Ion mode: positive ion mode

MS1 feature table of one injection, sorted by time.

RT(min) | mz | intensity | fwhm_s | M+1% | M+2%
6.99 | 497.141 | 2.5e1 | 4 | - | -
6.99 | 557.163 | 1.7e1 | 4 | - | -
6.99 | 695.252 | 2.0e0 | 2 | - | -
7.00 | 146.985 | 4.1e0 | 4 | - | -
7.01 | 115.965 | 2.2e1 | 18 | - | -
7.01 | 182.986 | 1.3e1 | 4 | - | -
7.01 | 631.123 | 4.1e0 | 6 | - | -
7.01 | 199.995 | 4.1e0 | 5 | - | -
7.01 | 101.013 | 3.3e0 | 5 | - | -
7.03 | 258.884 | 1.1e1 | 4 | - | -
7.03 | 130.006 | 1.0e1 | 3 | - | -
7.03 | 112.085 | 3.0e0 | 4 | - | -
7.04 | 430.000 | 1.7e1 | 5 | - | -
7.04 | 159.965 | 1.7e1 | 4 | - | -
7.04 | 126.958 | 9.1e0 | 8 | - | -
7.04 | 147.971 | 5.1e0 | 5 | - | -
7.05 | 330.074 | 1.3e1 | 6 | - | -
7.05 | 140.956 | 8.1e0 | 4 | - | -
7.06 | 224.000 | 4.1e0 | 2 | - | -
7.07 | 130.010 | 1.3e1 | 4 | - | -
7.07 | 144.989 | 5.2e0 | 4 | - | -
7.08 | 111.986 | 2.4e1 | 6 | - | -
7.08 | 158.003 | 2.0e1 | 10 | - | -
7.09 | 117.957 | 8.2e0 | 8 | - | -
7.10 | 140.996 | 9.1e0 | 4 | - | -
7.12 | 763.264 | 9.1e0 | 4 | - | -
7.12 | 549.134 | 6.1e0 | 4 | - | -
7.13 | 360.279 | 3.7e1 | 5 | - | -
7.13 | 424.153 | 1.4e1 | 3 | - | -
7.13 | 366.988 | 6.8e0 | 3 | - | -
7.13 | 153.990 | 5.1e0 | 3 | - | -
7.13 | 481.069 | 3.7e0 | 5 | - | -
7.14 | 387.147 | 2.8e1 | 3 | - | -
7.14 | 346.254 | 2.6e1 | 5 | - | -
7.14 | 712.217 | 1.7e1 | 4 | - | -
7.15 | 167.147 | 1.2e1 | 3 | - | -
7.15 | 386.150 | 1.2e1 | 4 | - | -
7.15 | 163.040 | 1.4e1 | 4 | - | -
7.16 | 145.934 | 1.6e1 | 8 | - | -
7.17 | 135.118 | 1.4e1 | 6 | - | -
